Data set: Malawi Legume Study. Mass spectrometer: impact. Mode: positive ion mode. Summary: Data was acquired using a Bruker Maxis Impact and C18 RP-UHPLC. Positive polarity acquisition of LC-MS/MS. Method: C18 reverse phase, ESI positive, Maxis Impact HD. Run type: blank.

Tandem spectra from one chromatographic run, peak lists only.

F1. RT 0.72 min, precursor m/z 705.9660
| Peak m/z | Relative intensity |
| ---: | ---: |
| 397.025 | 33 |
| 455.985 | 42 |
| 501.987 | 34 |
| 538.006 | 32 |
| 565.749 | 31 |
| 582.024 | 54 |
| 583.048 | 32 |
| 591.974 | 33 |
| 602.022 | 163 |
| 622.028 | 80 |
| 644.012 | 999 |
| 645.004 | 156 |
| 646.020 | 45 |
| 650.002 | 33 |

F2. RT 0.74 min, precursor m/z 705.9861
| Peak m/z | Relative intensity |
| ---: | ---: |
| 88.114 | 69 |
| 289.916 | 54 |
| 477.991 | 60 |
| 562.012 | 65 |
| 602.023 | 228 |
| 622.027 | 80 |
| 643.943 | 77 |
| 644.012 | 999 |
| 644.980 | 63 |
| 645.024 | 142 |
| 660.967 | 52 |
| 677.998 | 74 |
| 685.999 | 83 |
| 705.978 | 525 |

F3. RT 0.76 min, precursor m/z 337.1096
| Peak m/z | Relative intensity |
| ---: | ---: |
| 196.936 | 22 |
| 197.151 | 31 |
| 201.002 | 34 |
| 202.879 | 32 |
| 205.892 | 31 |
| 226.907 | 35 |
| 233.018 | 21 |
| 293.893 | 34 |
| 294.885 | 26 |
| 312.880 | 23 |
| 315.183 | 27 |
| 331.082 | 38 |
| 335.196 | 40 |
| 337.106 | 999 |

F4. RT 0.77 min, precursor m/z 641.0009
| Peak m/z | Relative intensity |
| ---: | ---: |
| 206.959 | 71 |
| 329.958 | 64 |
| 404.999 | 64 |
| 409.100 | 56 |
| 476.038 | 63 |
| 538.015 | 59 |
| 540.003 | 90 |
| 541.879 | 59 |
| 582.010 | 102 |
| 602.021 | 743 |
| 603.023 | 66 |
| 631.009 | 66 |
| 637.977 | 61 |
| 641.002 | 999 |

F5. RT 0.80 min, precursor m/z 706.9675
| Peak m/z | Relative intensity |
| ---: | ---: |
| 302.912 | 76 |
| 349.946 | 85 |
| 351.062 | 88 |
| 435.977 | 99 |
| 518.007 | 95 |
| 573.443 | 78 |
| 582.022 | 133 |
| 602.018 | 234 |
| 622.033 | 163 |
| 637.969 | 85 |
| 644.013 | 999 |
| 644.997 | 185 |
| 646.036 | 90 |
| 685.976 | 102 |

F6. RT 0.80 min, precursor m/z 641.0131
| Peak m/z | Relative intensity |
| ---: | ---: |
| 183.955 | 158 |
| 246.925 | 129 |
| 248.974 | 73 |
| 288.928 | 91 |
| 393.974 | 95 |
| 455.996 | 124 |
| 518.006 | 166 |
| 540.007 | 87 |
| 542.003 | 102 |
| 562.014 | 111 |
| 582.022 | 118 |
| 602.023 | 999 |
| 603.037 | 158 |
| 637.985 | 171 |

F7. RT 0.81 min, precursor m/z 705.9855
| Peak m/z | Relative intensity |
| ---: | ---: |
| 111.043 | 25 |
| 162.968 | 25 |
| 277.034 | 25 |
| 398.025 | 59 |
| 582.010 | 26 |
| 602.026 | 135 |
| 622.038 | 55 |
| 623.814 | 31 |
| 642.041 | 25 |
| 643.917 | 29 |
| 644.011 | 999 |
| 645.020 | 214 |
| 646.016 | 28 |
| 705.978 | 433 |

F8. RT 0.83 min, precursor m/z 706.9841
| Peak m/z | Relative intensity |
| ---: | ---: |
| 83.058 | 81 |
| 307.932 | 71 |
| 338.001 | 74 |
| 413.990 | 71 |
| 597.970 | 111 |
| 602.017 | 177 |
| 603.028 | 94 |
| 622.029 | 116 |
| 623.017 | 150 |
| 643.647 | 98 |
| 644.010 | 999 |
| 650.011 | 86 |
| 659.984 | 98 |
| 685.974 | 121 |

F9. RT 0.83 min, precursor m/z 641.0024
| Peak m/z | Relative intensity |
| ---: | ---: |
| 182.972 | 95 |
| 310.889 | 89 |
| 352.036 | 84 |
| 357.963 | 82 |
| 517.999 | 109 |
| 521.994 | 82 |
| 538.012 | 89 |
| 540.006 | 180 |
| 562.006 | 184 |
| 582.029 | 95 |
| 597.960 | 140 |
| 602.023 | 999 |
| 603.023 | 273 |
| 641.005 | 997 |

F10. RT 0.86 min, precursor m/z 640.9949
| Peak m/z | Relative intensity |
| ---: | ---: |
| 183.953 | 73 |
| 287.961 | 100 |
| 349.971 | 80 |
| 388.385 | 93 |
| 393.966 | 109 |
| 500.863 | 80 |
| 540.049 | 80 |
| 542.010 | 93 |
| 562.030 | 82 |
| 581.988 | 84 |
| 582.020 | 130 |
| 602.027 | 817 |
| 622.015 | 102 |
| 641.004 | 999 |

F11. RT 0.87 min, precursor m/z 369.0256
| Peak m/z | Relative intensity |
| ---: | ---: |
| 152.963 | 440 |
| 175.147 | 346 |
| 193.193 | 333 |
| 243.938 | 559 |
| 245.940 | 546 |
| 248.986 | 400 |
| 323.963 | 373 |
| 331.229 | 346 |
| 331.961 | 480 |
| 333.956 | 466 |
| 338.668 | 879 |
| 349.008 | 999 |
| 355.956 | 613 |
| 360.004 | 693 |

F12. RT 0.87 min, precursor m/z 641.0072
| Peak m/z | Relative intensity |
| ---: | ---: |
| 248.981 | 68 |
| 295.184 | 66 |
| 435.976 | 66 |
| 455.989 | 68 |
| 518.001 | 105 |
| 521.993 | 123 |
| 540.025 | 78 |
| 582.019 | 156 |
| 593.168 | 84 |
| 602.027 | 999 |
| 603.029 | 173 |
| 617.954 | 74 |
| 622.031 | 76 |
| 641.005 | 861 |

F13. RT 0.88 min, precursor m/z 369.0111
| Peak m/z | Relative intensity |
| ---: | ---: |
| 137.129 | 448 |
| 148.113 | 465 |
| 154.949 | 740 |
| 215.036 | 534 |
| 247.932 | 500 |
| 270.929 | 585 |
| 277.005 | 534 |
| 288.942 | 482 |
| 310.952 | 689 |
| 337.002 | 448 |
| 339.006 | 999 |
| 353.402 | 517 |
| 357.226 | 603 |
| 358.017 | 878 |

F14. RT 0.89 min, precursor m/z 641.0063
| Peak m/z | Relative intensity |
| ---: | ---: |
| 247.928 | 123 |
| 257.926 | 54 |
| 289.943 | 54 |
| 477.991 | 59 |
| 497.997 | 63 |
| 518.001 | 121 |
| 520.013 | 64 |
| 540.022 | 69 |
| 543.004 | 57 |
| 562.015 | 91 |
| 582.015 | 238 |
| 602.021 | 715 |
| 617.969 | 69 |
| 641.002 | 999 |

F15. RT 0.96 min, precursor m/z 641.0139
| Peak m/z | Relative intensity |
| ---: | ---: |
| 198.981 | 48 |
| 286.946 | 50 |
| 290.003 | 61 |
| 351.967 | 63 |
| 370.965 | 50 |
| 393.974 | 67 |
| 414.733 | 50 |
| 459.994 | 58 |
| 582.020 | 146 |
| 602.021 | 594 |
| 603.039 | 61 |
| 619.973 | 48 |
| 637.973 | 59 |
| 641.005 | 999 |

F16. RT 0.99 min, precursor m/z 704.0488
| Peak m/z | Relative intensity |
| ---: | ---: |
| 248.918 | 54 |
| 274.937 | 52 |
| 390.031 | 65 |
| 398.869 | 46 |
| 455.951 | 48 |
| 497.998 | 48 |
| 572.759 | 61 |
| 582.012 | 79 |
| 602.034 | 151 |
| 622.049 | 48 |
| 640.992 | 66 |
| 644.013 | 999 |
| 644.999 | 216 |
| 651.876 | 55 |

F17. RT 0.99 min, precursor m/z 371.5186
| Peak m/z | Relative intensity |
| ---: | ---: |
| 244.214 | 395 |
| 244.929 | 418 |
| 247.931 | 395 |
| 259.248 | 395 |
| 288.715 | 418 |
| 295.963 | 383 |
| 328.737 | 372 |
| 328.886 | 407 |
| 339.001 | 558 |
| 348.012 | 790 |
| 348.996 | 999 |
| 357.959 | 383 |
| 358.012 | 918 |
| 359.013 | 651 |

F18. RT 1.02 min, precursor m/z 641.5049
| Peak m/z | Relative intensity |
| ---: | ---: |
| 204.974 | 83 |
| 248.935 | 72 |
| 274.938 | 69 |
| 374.968 | 67 |
| 455.960 | 74 |
| 475.992 | 74 |
| 562.012 | 141 |
| 582.018 | 99 |
| 602.023 | 723 |
| 603.030 | 96 |
| 604.032 | 76 |
| 610.139 | 67 |
| 630.989 | 74 |
| 641.503 | 999 |

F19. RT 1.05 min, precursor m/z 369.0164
| Peak m/z | Relative intensity |
| ---: | ---: |
| 118.982 | 311 |
| 163.002 | 322 |
| 171.950 | 279 |
| 215.163 | 279 |
| 229.928 | 301 |
| 243.208 | 354 |
| 243.938 | 290 |
| 246.926 | 430 |
| 251.128 | 279 |
| 273.258 | 387 |
| 274.933 | 279 |
| 292.716 | 333 |
| 355.952 | 301 |
| 358.015 | 999 |

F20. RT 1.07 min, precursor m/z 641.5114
| Peak m/z | Relative intensity |
| ---: | ---: |
| 203.990 | 84 |
| 245.972 | 82 |
| 247.930 | 89 |
| 268.909 | 82 |
| 309.956 | 104 |
| 310.957 | 84 |
| 455.994 | 84 |
| 517.995 | 140 |
| 538.025 | 107 |
| 540.003 | 102 |
| 582.011 | 132 |
| 602.027 | 999 |
| 602.101 | 120 |
| 603.016 | 143 |

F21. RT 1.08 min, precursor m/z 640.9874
| Peak m/z | Relative intensity |
| ---: | ---: |
| 138.987 | 99 |
| 178.915 | 82 |
| 247.931 | 113 |
| 247.962 | 93 |
| 304.888 | 93 |
| 352.024 | 96 |
| 373.962 | 99 |
| 538.005 | 192 |
| 562.016 | 104 |
| 582.012 | 236 |
| 602.020 | 999 |
| 602.969 | 104 |
| 622.038 | 148 |
| 637.966 | 154 |

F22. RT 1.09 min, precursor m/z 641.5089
| Peak m/z | Relative intensity |
| ---: | ---: |
| 287.949 | 98 |
| 413.980 | 80 |
| 455.997 | 82 |
| 513.938 | 115 |
| 518.010 | 92 |
| 519.993 | 105 |
| 562.014 | 236 |
| 582.018 | 135 |
| 602.021 | 999 |
| 603.023 | 243 |
| 617.966 | 124 |
| 619.954 | 112 |
| 637.904 | 85 |
| 641.510 | 508 |

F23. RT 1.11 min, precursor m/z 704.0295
| Peak m/z | Relative intensity |
| ---: | ---: |
| 302.901 | 36 |
| 323.967 | 36 |
| 409.988 | 41 |
| 508.345 | 40 |
| 541.019 | 49 |
| 602.018 | 93 |
| 622.032 | 49 |
| 643.910 | 37 |
| 644.015 | 999 |
| 645.015 | 139 |
| 645.940 | 39 |
| 646.032 | 52 |
| 662.069 | 49 |
| 687.007 | 41 |

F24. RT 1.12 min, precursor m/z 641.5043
| Peak m/z | Relative intensity |
| ---: | ---: |
| 125.994 | 77 |
| 297.974 | 77 |
| 413.978 | 99 |
| 422.800 | 86 |
| 540.010 | 132 |
| 563.015 | 106 |
| 574.037 | 121 |
| 582.009 | 148 |
| 601.934 | 82 |
| 602.022 | 999 |
| 603.023 | 128 |
| 617.966 | 139 |
| 637.986 | 143 |
| 641.508 | 598 |

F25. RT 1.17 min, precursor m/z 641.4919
| Peak m/z | Relative intensity |
| ---: | ---: |
| 129.948 | 80 |
| 265.938 | 85 |
| 294.952 | 87 |
| 300.173 | 87 |
| 393.957 | 78 |
| 455.986 | 94 |
| 477.983 | 119 |
| 518.006 | 158 |
| 562.002 | 121 |
| 582.019 | 167 |
| 602.021 | 999 |
| 603.024 | 160 |
| 605.459 | 80 |
| 621.054 | 76 |

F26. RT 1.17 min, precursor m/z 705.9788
| Peak m/z | Relative intensity |
| ---: | ---: |
| 84.962 | 118 |
| 252.934 | 63 |
| 287.951 | 96 |
| 429.928 | 65 |
| 582.015 | 171 |
| 602.021 | 324 |
| 603.037 | 83 |
| 620.942 | 77 |
| 622.022 | 147 |
| 633.284 | 65 |
| 644.008 | 999 |
| 645.016 | 126 |
| 685.977 | 71 |
| 705.980 | 547 |

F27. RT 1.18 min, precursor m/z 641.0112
| Peak m/z | Relative intensity |
| ---: | ---: |
| 232.967 | 82 |
| 247.930 | 71 |
| 290.932 | 94 |
| 351.958 | 124 |
| 476.867 | 80 |
| 498.003 | 78 |
| 516.455 | 69 |
| 518.010 | 110 |
| 525.731 | 76 |
| 542.017 | 143 |
| 562.018 | 118 |
| 602.023 | 999 |
| 603.017 | 69 |
| 637.974 | 110 |

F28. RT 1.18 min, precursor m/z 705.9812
| Peak m/z | Relative intensity |
| ---: | ---: |
| 241.948 | 63 |
| 266.927 | 73 |
| 334.220 | 61 |
| 459.828 | 67 |
| 469.471 | 63 |
| 487.994 | 67 |
| 602.017 | 318 |
| 610.182 | 65 |
| 641.000 | 90 |
| 644.011 | 999 |
| 645.009 | 135 |
| 677.999 | 82 |
| 685.980 | 110 |
| 705.979 | 610 |

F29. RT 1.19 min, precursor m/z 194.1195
| Peak m/z | Relative intensity |
| ---: | ---: |
| 128.992 | 53 |
| 131.945 | 65 |
| 135.043 | 327 |
| 156.952 | 81 |
| 170.941 | 75 |
| 170.970 | 87 |
| 171.954 | 90 |
| 172.949 | 81 |
| 177.167 | 90 |
| 191.093 | 96 |
| 191.143 | 87 |
| 194.118 | 999 |

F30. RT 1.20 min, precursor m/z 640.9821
| Peak m/z | Relative intensity |
| ---: | ---: |
| 225.969 | 146 |
| 238.971 | 146 |
| 254.925 | 184 |
| 309.952 | 154 |
| 336.960 | 180 |
| 459.997 | 146 |
| 521.996 | 261 |
| 541.997 | 167 |
| 562.013 | 172 |
| 582.022 | 180 |
| 602.020 | 999 |
| 603.029 | 154 |
| 604.028 | 210 |
| 631.000 | 172 |

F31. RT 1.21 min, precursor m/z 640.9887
| Peak m/z | Relative intensity |
| ---: | ---: |
| 167.937 | 96 |
| 185.946 | 88 |
| 186.968 | 107 |
| 287.950 | 143 |
| 353.958 | 121 |
| 358.791 | 96 |
| 445.739 | 107 |
| 495.698 | 91 |
| 514.522 | 110 |
| 518.021 | 104 |
| 539.999 | 91 |
| 541.012 | 112 |
| 602.028 | 999 |
| 603.019 | 151 |

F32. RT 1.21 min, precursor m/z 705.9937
| Peak m/z | Relative intensity |
| ---: | ---: |
| 220.938 | 60 |
| 248.866 | 62 |
| 283.961 | 55 |
| 393.984 | 88 |
| 398.002 | 64 |
| 415.981 | 92 |
| 542.085 | 57 |
| 582.010 | 109 |
| 602.014 | 254 |
| 622.045 | 62 |
| 643.911 | 109 |
| 644.015 | 999 |
| 645.010 | 238 |
| 665.962 | 74 |

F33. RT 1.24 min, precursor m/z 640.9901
| Peak m/z | Relative intensity |
| ---: | ---: |
| 99.130 | 97 |
| 204.979 | 77 |
| 240.996 | 97 |
| 339.012 | 74 |
| 455.972 | 79 |
| 462.682 | 88 |
| 518.006 | 119 |
| 542.008 | 153 |
| 562.013 | 117 |
| 582.020 | 140 |
| 602.022 | 999 |
| 603.006 | 115 |
| 619.963 | 95 |
| 637.983 | 88 |

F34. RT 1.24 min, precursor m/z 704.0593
| Peak m/z | Relative intensity |
| ---: | ---: |
| 259.941 | 106 |
| 296.990 | 93 |
| 328.000 | 76 |
| 343.005 | 69 |
| 494.944 | 83 |
| 518.000 | 91 |
| 581.994 | 91 |
| 602.015 | 427 |
| 641.005 | 115 |
| 644.008 | 999 |
| 645.016 | 196 |
| 650.518 | 118 |
| 665.959 | 113 |
| 685.964 | 69 |

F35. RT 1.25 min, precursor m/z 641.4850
| Peak m/z | Relative intensity |
| ---: | ---: |
| 247.935 | 92 |
| 289.945 | 187 |
| 354.950 | 137 |
| 413.996 | 104 |
| 417.960 | 90 |
| 494.280 | 90 |
| 518.003 | 165 |
| 521.994 | 148 |
| 537.999 | 104 |
| 582.014 | 145 |
| 602.024 | 999 |
| 603.021 | 168 |
| 634.974 | 84 |
| 637.996 | 92 |

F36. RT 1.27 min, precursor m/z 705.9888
| Peak m/z | Relative intensity |
| ---: | ---: |
| 263.062 | 68 |
| 455.992 | 100 |
| 518.017 | 86 |
| 582.021 | 73 |
| 602.026 | 223 |
| 617.942 | 73 |
| 621.730 | 66 |
| 622.022 | 66 |
| 643.932 | 68 |
| 644.011 | 999 |
| 645.026 | 178 |
| 646.009 | 92 |
| 685.973 | 94 |
| 705.985 | 563 |

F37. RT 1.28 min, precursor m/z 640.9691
| Peak m/z | Relative intensity |
| ---: | ---: |
| 416.028 | 135 |
| 455.978 | 103 |
| 457.987 | 89 |
| 470.136 | 84 |
| 518.011 | 113 |
| 519.001 | 91 |
| 542.017 | 96 |
| 542.414 | 118 |
| 561.980 | 98 |
| 581.953 | 111 |
| 582.026 | 138 |
| 597.959 | 106 |
| 602.021 | 999 |
| 603.020 | 150 |

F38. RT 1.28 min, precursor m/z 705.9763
| Peak m/z | Relative intensity |
| ---: | ---: |
| 84.960 | 76 |
| 457.982 | 42 |
| 480.276 | 37 |
| 562.006 | 47 |
| 582.003 | 78 |
| 602.029 | 186 |
| 604.029 | 56 |
| 604.792 | 49 |
| 622.032 | 125 |
| 640.992 | 58 |
| 643.903 | 56 |
| 644.009 | 999 |
| 645.016 | 215 |
| 705.987 | 345 |

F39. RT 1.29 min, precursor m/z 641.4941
| Peak m/z | Relative intensity |
| ---: | ---: |
| 243.934 | 161 |
| 269.942 | 166 |
| 289.944 | 202 |
| 309.948 | 166 |
| 333.955 | 217 |
| 493.832 | 166 |
| 521.986 | 232 |
| 542.016 | 343 |
| 548.435 | 212 |
| 582.021 | 353 |
| 602.024 | 999 |
| 603.017 | 399 |
| 612.447 | 222 |
| 622.031 | 237 |

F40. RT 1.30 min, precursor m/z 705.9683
| Peak m/z | Relative intensity |
| ---: | ---: |
| 185.039 | 112 |
| 455.983 | 160 |
| 457.938 | 112 |
| 457.996 | 153 |
| 518.000 | 147 |
| 561.986 | 99 |
| 582.021 | 109 |
| 602.025 | 731 |
| 643.932 | 204 |
| 644.011 | 999 |
| 645.017 | 233 |
| 685.978 | 156 |
| 686.975 | 131 |
| 703.982 | 163 |

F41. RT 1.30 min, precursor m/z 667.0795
| Peak m/z | Relative intensity |
| ---: | ---: |
| 229.935 | 46 |
| 247.901 | 43 |
| 247.934 | 98 |
| 326.949 | 43 |
| 349.961 | 66 |
| 353.948 | 84 |
| 475.990 | 54 |
| 477.980 | 54 |
| 540.010 | 142 |
| 602.023 | 80 |
| 622.031 | 999 |
| 623.037 | 103 |
| 641.005 | 97 |
| 647.984 | 43 |

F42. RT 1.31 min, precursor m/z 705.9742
| Peak m/z | Relative intensity |
| ---: | ---: |
| 149.012 | 51 |
| 170.941 | 49 |
| 254.927 | 43 |
| 321.000 | 67 |
| 582.016 | 85 |
| 583.033 | 72 |
| 592.907 | 45 |
| 602.020 | 222 |
| 640.988 | 52 |
| 641.032 | 48 |
| 644.011 | 999 |
| 645.014 | 242 |
| 685.966 | 69 |
| 705.980 | 820 |

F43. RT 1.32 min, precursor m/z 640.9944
| Peak m/z | Relative intensity |
| ---: | ---: |
| 229.932 | 71 |
| 246.936 | 68 |
| 265.941 | 73 |
| 309.953 | 57 |
| 518.009 | 60 |
| 542.008 | 115 |
| 562.005 | 71 |
| 562.878 | 57 |
| 582.026 | 87 |
| 601.842 | 60 |
| 602.025 | 314 |
| 617.786 | 68 |
| 637.997 | 81 |
| 641.003 | 999 |

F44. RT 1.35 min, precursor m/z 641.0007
| Peak m/z | Relative intensity |
| ---: | ---: |
| 204.974 | 54 |
| 210.918 | 36 |
| 309.960 | 44 |
| 435.975 | 54 |
| 465.179 | 37 |
| 540.007 | 50 |
| 562.003 | 38 |
| 582.016 | 76 |
| 593.669 | 37 |
| 602.028 | 386 |
| 603.032 | 70 |
| 617.973 | 46 |
| 638.097 | 37 |
| 641.005 | 999 |

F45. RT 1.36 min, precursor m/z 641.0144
| Peak m/z | Relative intensity |
| ---: | ---: |
| 269.937 | 70 |
| 415.970 | 54 |
| 431.981 | 51 |
| 455.995 | 42 |
| 519.009 | 42 |
| 538.003 | 42 |
| 582.012 | 63 |
| 601.933 | 48 |
| 602.019 | 433 |
| 603.025 | 128 |
| 604.021 | 41 |
| 622.047 | 43 |
| 637.981 | 48 |
| 641.005 | 999 |

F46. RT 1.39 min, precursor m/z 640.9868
| Peak m/z | Relative intensity |
| ---: | ---: |
| 204.978 | 137 |
| 244.928 | 82 |
| 248.919 | 179 |
| 265.943 | 102 |
| 393.978 | 156 |
| 435.984 | 95 |
| 471.903 | 93 |
| 518.008 | 107 |
| 540.009 | 158 |
| 562.020 | 105 |
| 577.775 | 130 |
| 602.025 | 999 |
| 603.021 | 84 |
| 638.985 | 109 |

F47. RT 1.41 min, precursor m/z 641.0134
| Peak m/z | Relative intensity |
| ---: | ---: |
| 330.922 | 58 |
| 332.934 | 71 |
| 453.980 | 66 |
| 455.978 | 85 |
| 477.990 | 59 |
| 538.014 | 65 |
| 540.002 | 73 |
| 542.015 | 71 |
| 581.958 | 80 |
| 582.019 | 102 |
| 602.024 | 454 |
| 603.027 | 88 |
| 615.005 | 68 |
| 641.005 | 999 |

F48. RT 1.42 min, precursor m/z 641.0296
| Peak m/z | Relative intensity |
| ---: | ---: |
| 167.938 | 92 |
| 274.931 | 118 |
| 309.945 | 118 |
| 331.008 | 79 |
| 455.991 | 79 |
| 477.992 | 77 |
| 523.210 | 87 |
| 538.010 | 79 |
| 540.010 | 141 |
| 551.122 | 84 |
| 562.016 | 161 |
| 582.017 | 169 |
| 602.024 | 999 |
| 603.014 | 158 |

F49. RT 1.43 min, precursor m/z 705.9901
| Peak m/z | Relative intensity |
| ---: | ---: |
| 206.950 | 53 |
| 291.938 | 43 |
| 455.982 | 49 |
| 582.022 | 47 |
| 602.023 | 253 |
| 603.023 | 42 |
| 622.043 | 70 |
| 637.968 | 66 |
| 643.934 | 72 |
| 644.014 | 999 |
| 645.009 | 138 |
| 646.010 | 42 |
| 685.972 | 62 |
| 705.987 | 428 |

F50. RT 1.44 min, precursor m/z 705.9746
| Peak m/z | Relative intensity |
| ---: | ---: |
| 253.937 | 66 |
| 296.943 | 73 |
| 457.965 | 102 |
| 518.000 | 95 |
| 518.037 | 80 |
| 532.382 | 78 |
| 540.003 | 104 |
| 602.027 | 473 |
| 643.916 | 90 |
| 644.008 | 999 |
| 644.953 | 69 |
| 645.016 | 206 |
| 677.979 | 78 |
| 705.978 | 469 |

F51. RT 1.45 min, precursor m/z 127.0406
| Peak m/z | Relative intensity |
| ---: | ---: |
| 84.959 | 999 |
| 85.962 | 46 |
| 96.958 | 57 |
| 99.043 | 72 |
| 110.106 | 77 |
| 120.981 | 69 |
| 127.039 | 661 |

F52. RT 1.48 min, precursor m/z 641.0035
| Peak m/z | Relative intensity |
| ---: | ---: |
| 230.925 | 42 |
| 247.932 | 43 |
| 248.980 | 43 |
| 274.928 | 36 |
| 276.985 | 38 |
| 299.004 | 47 |
| 306.941 | 58 |
| 393.963 | 42 |
| 435.979 | 50 |
| 582.004 | 43 |
| 602.025 | 445 |
| 603.043 | 77 |
| 637.961 | 39 |
| 641.006 | 999 |

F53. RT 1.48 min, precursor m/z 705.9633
| Peak m/z | Relative intensity |
| ---: | ---: |
| 274.936 | 53 |
| 310.991 | 55 |
| 373.971 | 63 |
| 457.990 | 61 |
| 540.915 | 53 |
| 562.019 | 67 |
| 565.195 | 67 |
| 602.023 | 312 |
| 603.988 | 61 |
| 618.804 | 61 |
| 622.025 | 156 |
| 643.868 | 65 |
| 644.008 | 999 |
| 645.015 | 82 |

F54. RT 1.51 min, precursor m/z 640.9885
| Peak m/z | Relative intensity |
| ---: | ---: |
| 248.939 | 92 |
| 391.976 | 132 |
| 393.974 | 104 |
| 423.301 | 101 |
| 455.925 | 98 |
| 455.998 | 110 |
| 500.006 | 95 |
| 518.000 | 135 |
| 522.000 | 141 |
| 538.020 | 233 |
| 540.003 | 162 |
| 577.930 | 113 |
| 582.017 | 175 |
| 602.021 | 999 |

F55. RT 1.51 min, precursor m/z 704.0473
| Peak m/z | Relative intensity |
| ---: | ---: |
| 244.929 | 34 |
| 247.908 | 45 |
| 316.950 | 33 |
| 360.395 | 33 |
| 517.998 | 53 |
| 528.496 | 39 |
| 602.029 | 233 |
| 622.014 | 46 |
| 640.992 | 68 |
| 642.018 | 33 |
| 644.013 | 999 |
| 645.013 | 143 |
| 675.106 | 33 |
| 683.139 | 49 |

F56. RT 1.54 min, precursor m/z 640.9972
| Peak m/z | Relative intensity |
| ---: | ---: |
| 271.936 | 84 |
| 309.968 | 106 |
| 311.941 | 100 |
| 374.917 | 81 |
| 518.002 | 138 |
| 540.009 | 138 |
| 541.996 | 152 |
| 543.018 | 187 |
| 582.013 | 133 |
| 583.014 | 92 |
| 602.021 | 860 |
| 603.025 | 111 |
| 622.024 | 84 |
| 641.002 | 999 |

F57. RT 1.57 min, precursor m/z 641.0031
| Peak m/z | Relative intensity |
| ---: | ---: |
| 187.948 | 44 |
| 216.069 | 38 |
| 265.946 | 43 |
| 289.952 | 43 |
| 298.700 | 38 |
| 351.963 | 55 |
| 387.883 | 38 |
| 440.954 | 42 |
| 540.012 | 44 |
| 542.005 | 83 |
| 582.036 | 72 |
| 602.023 | 432 |
| 603.022 | 87 |
| 641.002 | 999 |

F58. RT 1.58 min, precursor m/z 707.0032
| Peak m/z | Relative intensity |
| ---: | ---: |
| 245.977 | 106 |
| 393.971 | 139 |
| 433.927 | 91 |
| 518.005 | 106 |
| 602.024 | 652 |
| 603.308 | 97 |
| 619.984 | 94 |
| 622.026 | 290 |
| 643.945 | 148 |
| 644.007 | 999 |
| 644.969 | 106 |
| 645.014 | 202 |
| 685.970 | 106 |
| 706.996 | 136 |

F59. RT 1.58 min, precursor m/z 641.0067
| Peak m/z | Relative intensity |
| ---: | ---: |
| 269.998 | 50 |
| 291.933 | 43 |
| 309.948 | 50 |
| 397.968 | 52 |
| 435.986 | 45 |
| 455.988 | 116 |
| 518.001 | 110 |
| 540.010 | 50 |
| 562.013 | 53 |
| 581.986 | 65 |
| 602.021 | 383 |
| 603.028 | 109 |
| 604.026 | 57 |
| 641.005 | 999 |

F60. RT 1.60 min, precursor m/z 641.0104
| Peak m/z | Relative intensity |
| ---: | ---: |
| 191.958 | 113 |
| 261.952 | 151 |
| 274.935 | 226 |
| 352.022 | 117 |
| 371.939 | 170 |
| 453.993 | 128 |
| 491.991 | 124 |
| 540.004 | 271 |
| 562.008 | 230 |
| 582.003 | 226 |
| 602.020 | 999 |
| 603.021 | 339 |
| 637.849 | 121 |
| 637.979 | 132 |

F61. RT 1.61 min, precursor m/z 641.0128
| Peak m/z | Relative intensity |
| ---: | ---: |
| 265.906 | 59 |
| 371.970 | 58 |
| 435.976 | 54 |
| 455.983 | 137 |
| 477.995 | 58 |
| 501.997 | 96 |
| 517.972 | 52 |
| 541.999 | 89 |
| 582.018 | 152 |
| 602.022 | 676 |
| 603.021 | 161 |
| 617.964 | 52 |
| 622.036 | 76 |
| 641.004 | 999 |

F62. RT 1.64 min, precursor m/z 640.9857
| Peak m/z | Relative intensity |
| ---: | ---: |
| 125.990 | 156 |
| 182.973 | 110 |
| 243.949 | 116 |
| 373.970 | 146 |
| 435.948 | 126 |
| 539.989 | 222 |
| 563.102 | 113 |
| 582.013 | 296 |
| 583.020 | 113 |
| 602.020 | 999 |
| 603.012 | 146 |
| 617.966 | 120 |
| 631.996 | 120 |
| 637.978 | 309 |

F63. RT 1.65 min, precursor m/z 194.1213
| Peak m/z | Relative intensity |
| ---: | ---: |
| 81.066 | 80 |
| 133.102 | 74 |
| 135.044 | 294 |
| 136.044 | 52 |
| 141.975 | 58 |
| 172.980 | 50 |
| 194.118 | 999 |

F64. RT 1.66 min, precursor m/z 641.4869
| Peak m/z | Relative intensity |
| ---: | ---: |
| 186.973 | 109 |
| 248.939 | 145 |
| 254.929 | 163 |
| 309.952 | 139 |
| 329.956 | 106 |
| 373.967 | 112 |
| 517.999 | 136 |
| 522.011 | 127 |
| 582.013 | 287 |
| 602.020 | 999 |
| 603.024 | 157 |
| 619.965 | 118 |
| 622.035 | 127 |
| 637.984 | 109 |

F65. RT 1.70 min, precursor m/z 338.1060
| Peak m/z | Relative intensity |
| ---: | ---: |
| 123.114 | 399 |
| 184.904 | 599 |
| 216.936 | 342 |
| 220.837 | 243 |
| 257.907 | 271 |
| 285.870 | 257 |
| 293.937 | 257 |
| 309.174 | 271 |
| 313.386 | 514 |
| 313.974 | 300 |
| 315.882 | 300 |
| 326.924 | 428 |
| 335.036 | 300 |
| 338.105 | 999 |

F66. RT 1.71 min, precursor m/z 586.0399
| Peak m/z | Relative intensity |
| ---: | ---: |
| 209.951 | 109 |
| 244.923 | 74 |
| 294.961 | 74 |
| 308.902 | 74 |
| 313.199 | 74 |
| 413.976 | 109 |
| 414.977 | 80 |
| 456.004 | 77 |
| 479.996 | 84 |
| 484.766 | 90 |
| 520.946 | 96 |
| 544.986 | 106 |
| 558.013 | 318 |
| 586.046 | 999 |

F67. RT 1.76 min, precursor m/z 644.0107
| Peak m/z | Relative intensity |
| ---: | ---: |
| 373.973 | 25 |
| 417.971 | 19 |
| 455.976 | 14 |
| 518.004 | 31 |
| 582.012 | 18 |
| 597.957 | 15 |
| 602.020 | 123 |
| 603.036 | 20 |
| 604.034 | 13 |
| 637.981 | 17 |
| 641.005 | 261 |
| 641.505 | 98 |
| 642.014 | 51 |
| 644.010 | 999 |

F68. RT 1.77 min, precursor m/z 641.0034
| Peak m/z | Relative intensity |
| ---: | ---: |
| 164.956 | 73 |
| 207.952 | 70 |
| 228.877 | 79 |
| 228.904 | 81 |
| 232.966 | 70 |
| 371.973 | 99 |
| 435.991 | 77 |
| 518.008 | 152 |
| 540.013 | 88 |
| 562.011 | 95 |
| 578.180 | 68 |
| 602.020 | 874 |
| 603.031 | 108 |
| 641.001 | 999 |

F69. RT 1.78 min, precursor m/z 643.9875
| Peak m/z | Relative intensity |
| ---: | ---: |
| 125.992 | 50 |
| 243.942 | 53 |
| 254.928 | 51 |
| 311.954 | 52 |
| 371.974 | 52 |
| 413.985 | 49 |
| 455.993 | 45 |
| 577.953 | 56 |
| 582.000 | 43 |
| 602.019 | 475 |
| 637.954 | 45 |
| 641.003 | 999 |
| 641.503 | 366 |
| 642.013 | 103 |

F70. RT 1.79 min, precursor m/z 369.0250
| Peak m/z | Relative intensity |
| ---: | ---: |
| 136.996 | 407 |
| 203.024 | 291 |
| 238.923 | 301 |
| 247.935 | 407 |
| 271.934 | 417 |
| 297.993 | 310 |
| 338.988 | 446 |
| 341.800 | 310 |
| 351.008 | 524 |
| 351.823 | 320 |
| 351.965 | 281 |
| 358.007 | 699 |
| 360.018 | 514 |
| 369.026 | 999 |

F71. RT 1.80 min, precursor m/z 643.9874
| Peak m/z | Relative intensity |
| ---: | ---: |
| 183.960 | 74 |
| 289.978 | 47 |
| 461.007 | 43 |
| 517.996 | 43 |
| 542.006 | 54 |
| 562.007 | 51 |
| 582.018 | 68 |
| 602.020 | 517 |
| 603.028 | 140 |
| 604.030 | 39 |
| 637.970 | 78 |
| 640.913 | 75 |
| 641.002 | 999 |
| 641.502 | 202 |

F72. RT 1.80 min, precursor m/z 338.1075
| Peak m/z | Relative intensity |
| ---: | ---: |
| 154.938 | 178 |
| 155.000 | 152 |
| 184.016 | 313 |
| 188.921 | 237 |
| 211.009 | 178 |
| 213.033 | 169 |
| 227.019 | 135 |
| 240.956 | 203 |
| 242.858 | 195 |
| 264.950 | 254 |
| 276.115 | 195 |
| 318.882 | 152 |
| 331.214 | 702 |
| 338.107 | 999 |

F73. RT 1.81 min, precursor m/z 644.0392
| Peak m/z | Relative intensity |
| ---: | ---: |
| 284.953 | 75 |
| 349.963 | 70 |
| 455.998 | 85 |
| 461.019 | 65 |
| 517.996 | 131 |
| 522.003 | 72 |
| 540.004 | 92 |
| 582.022 | 123 |
| 602.026 | 777 |
| 637.968 | 109 |
| 641.006 | 999 |
| 641.499 | 246 |
| 641.548 | 84 |
| 641.980 | 68 |

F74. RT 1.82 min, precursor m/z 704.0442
| Peak m/z | Relative intensity |
| ---: | ---: |
| 193.955 | 65 |
| 350.862 | 56 |
| 361.012 | 54 |
| 371.976 | 54 |
| 374.959 | 58 |
| 393.978 | 58 |
| 472.700 | 54 |
| 581.996 | 77 |
| 602.025 | 163 |
| 622.031 | 126 |
| 644.008 | 999 |
| 645.024 | 131 |
| 649.388 | 60 |
| 697.991 | 82 |

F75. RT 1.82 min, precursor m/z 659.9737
| Peak m/z | Relative intensity |
| ---: | ---: |
| 260.251 | 222 |
| 391.971 | 208 |
| 471.901 | 208 |
| 552.519 | 201 |
| 582.023 | 292 |
| 597.963 | 271 |
| 602.024 | 520 |
| 640.014 | 201 |
| 641.003 | 999 |
| 641.223 | 284 |
| 641.503 | 409 |
| 650.009 | 444 |
| 651.015 | 271 |
| 651.531 | 201 |

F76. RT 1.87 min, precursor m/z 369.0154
| Peak m/z | Relative intensity |
| ---: | ---: |
| 138.993 | 402 |
| 183.111 | 475 |
| 238.262 | 439 |
| 291.120 | 378 |
| 297.993 | 378 |
| 318.996 | 366 |
| 323.969 | 390 |
| 342.175 | 390 |
| 348.777 | 402 |
| 349.001 | 999 |
| 358.004 | 695 |
| 359.016 | 877 |
| 359.997 | 767 |
| 369.010 | 402 |

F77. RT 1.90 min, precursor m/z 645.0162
| Peak m/z | Relative intensity |
| ---: | ---: |
| 264.930 | 114 |
| 337.998 | 121 |
| 478.057 | 118 |
| 515.542 | 141 |
| 536.875 | 145 |
| 542.012 | 118 |
| 550.574 | 180 |
| 582.025 | 133 |
| 602.017 | 255 |
| 602.043 | 243 |
| 641.009 | 118 |
| 641.517 | 380 |
| 643.495 | 121 |
| 645.015 | 999 |

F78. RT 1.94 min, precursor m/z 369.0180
| Peak m/z | Relative intensity |
| ---: | ---: |
| 123.996 | 352 |
| 161.138 | 329 |
| 229.927 | 590 |
| 245.933 | 409 |
| 247.928 | 999 |
| 251.932 | 409 |
| 297.720 | 397 |
| 298.128 | 375 |
| 320.001 | 318 |
| 328.003 | 340 |
| 329.996 | 329 |
| 349.008 | 511 |
| 350.003 | 340 |
| 358.007 | 329 |

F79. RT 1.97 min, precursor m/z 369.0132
| Peak m/z | Relative intensity |
| ---: | ---: |
| 202.918 | 442 |
| 229.923 | 585 |
| 243.939 | 500 |
| 246.925 | 742 |
| 254.927 | 999 |
| 285.961 | 414 |
| 297.721 | 414 |
| 298.000 | 428 |
| 309.087 | 542 |
| 309.953 | 542 |
| 329.698 | 471 |
| 339.224 | 400 |
| 358.015 | 442 |
| 359.998 | 642 |

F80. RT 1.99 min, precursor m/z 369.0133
| Peak m/z | Relative intensity |
| ---: | ---: |
| 101.060 | 525 |
| 254.925 | 565 |
| 271.938 | 323 |
| 291.060 | 303 |
| 321.168 | 383 |
| 327.014 | 383 |
| 338.330 | 303 |
| 338.995 | 373 |
| 348.006 | 959 |
| 349.007 | 999 |
| 350.001 | 303 |
| 359.972 | 323 |
| 360.008 | 494 |
| 369.015 | 434 |

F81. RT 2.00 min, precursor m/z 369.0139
| Peak m/z | Relative intensity |
| ---: | ---: |
| 107.086 | 359 |
| 129.058 | 494 |
| 227.930 | 382 |
| 229.923 | 449 |
| 247.934 | 674 |
| 251.922 | 404 |
| 298.007 | 471 |
| 329.002 | 370 |
| 343.982 | 404 |
| 348.686 | 382 |
| 348.907 | 404 |
| 349.000 | 573 |
| 358.008 | 438 |
| 360.004 | 999 |

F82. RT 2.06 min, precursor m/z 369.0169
| Peak m/z | Relative intensity |
| ---: | ---: |
| 229.925 | 550 |
| 246.925 | 825 |
| 247.928 | 854 |
| 265.947 | 622 |
| 298.707 | 507 |
| 313.948 | 622 |
| 314.956 | 434 |
| 338.992 | 999 |
| 339.222 | 652 |
| 348.815 | 521 |
| 349.003 | 434 |
| 350.010 | 478 |
| 355.910 | 492 |
| 355.956 | 463 |

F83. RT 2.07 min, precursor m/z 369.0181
| Peak m/z | Relative intensity |
| ---: | ---: |
| 137.824 | 474 |
| 138.989 | 448 |
| 212.912 | 474 |
| 247.928 | 897 |
| 267.949 | 461 |
| 329.015 | 512 |
| 338.002 | 435 |
| 338.334 | 423 |
| 338.760 | 435 |
| 348.743 | 435 |
| 350.008 | 922 |
| 351.961 | 423 |
| 358.005 | 999 |
| 359.999 | 500 |

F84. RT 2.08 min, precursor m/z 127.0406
| Peak m/z | Relative intensity |
| ---: | ---: |
| 84.958 | 999 |
| 85.953 | 58 |
| 98.052 | 63 |
| 102.965 | 55 |
| 103.976 | 66 |
| 127.039 | 670 |

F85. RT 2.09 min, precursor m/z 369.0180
| Peak m/z | Relative intensity |
| ---: | ---: |
| 140.039 | 688 |
| 247.934 | 868 |
| 280.935 | 540 |
| 297.728 | 524 |
| 337.994 | 884 |
| 338.741 | 786 |
| 347.723 | 491 |
| 348.008 | 999 |
| 348.718 | 573 |
| 348.923 | 540 |
| 349.017 | 573 |
| 355.939 | 524 |
| 360.014 | 868 |
| 361.707 | 557 |

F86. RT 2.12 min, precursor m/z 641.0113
| Peak m/z | Relative intensity |
| ---: | ---: |
| 229.923 | 116 |
| 247.942 | 173 |
| 303.983 | 95 |
| 310.990 | 103 |
| 331.950 | 113 |
| 332.941 | 95 |
| 425.886 | 98 |
| 513.938 | 95 |
| 518.007 | 366 |
| 540.005 | 139 |
| 562.003 | 139 |
| 602.025 | 999 |
| 603.020 | 221 |
| 637.982 | 113 |

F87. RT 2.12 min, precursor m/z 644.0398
| Peak m/z | Relative intensity |
| ---: | ---: |
| 125.997 | 90 |
| 296.940 | 121 |
| 331.953 | 103 |
| 518.005 | 159 |
| 520.001 | 90 |
| 521.996 | 146 |
| 542.014 | 90 |
| 582.015 | 128 |
| 602.026 | 828 |
| 603.026 | 198 |
| 617.979 | 103 |
| 641.005 | 999 |
| 641.503 | 283 |
| 642.007 | 126 |

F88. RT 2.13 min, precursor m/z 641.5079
| Peak m/z | Relative intensity |
| ---: | ---: |
| 311.949 | 107 |
| 314.948 | 96 |
| 348.999 | 94 |
| 353.961 | 224 |
| 455.996 | 227 |
| 538.009 | 136 |
| 540.010 | 141 |
| 582.016 | 91 |
| 601.834 | 107 |
| 602.017 | 999 |
| 603.025 | 206 |
| 604.034 | 102 |
| 637.971 | 109 |
| 641.507 | 676 |

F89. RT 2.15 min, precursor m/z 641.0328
| Peak m/z | Relative intensity |
| ---: | ---: |
| 248.978 | 107 |
| 254.920 | 96 |
| 393.976 | 123 |
| 435.981 | 107 |
| 455.998 | 120 |
| 518.000 | 161 |
| 540.010 | 271 |
| 562.007 | 161 |
| 601.966 | 227 |
| 602.019 | 999 |
| 603.026 | 227 |
| 609.882 | 96 |
| 617.959 | 142 |
| 637.980 | 161 |

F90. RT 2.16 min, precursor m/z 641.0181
| Peak m/z | Relative intensity |
| ---: | ---: |
| 227.876 | 97 |
| 247.935 | 131 |
| 287.949 | 106 |
| 311.949 | 117 |
| 455.979 | 106 |
| 457.980 | 100 |
| 460.974 | 134 |
| 518.001 | 264 |
| 540.000 | 114 |
| 562.007 | 106 |
| 582.026 | 334 |
| 602.022 | 999 |
| 603.031 | 295 |
| 619.975 | 206 |

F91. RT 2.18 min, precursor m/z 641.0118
| Peak m/z | Relative intensity |
| ---: | ---: |
| 247.933 | 58 |
| 311.948 | 61 |
| 351.079 | 61 |
| 415.901 | 63 |
| 444.733 | 82 |
| 456.012 | 63 |
| 481.374 | 61 |
| 499.928 | 74 |
| 518.008 | 77 |
| 538.010 | 89 |
| 582.021 | 128 |
| 602.020 | 619 |
| 603.039 | 147 |
| 641.004 | 999 |
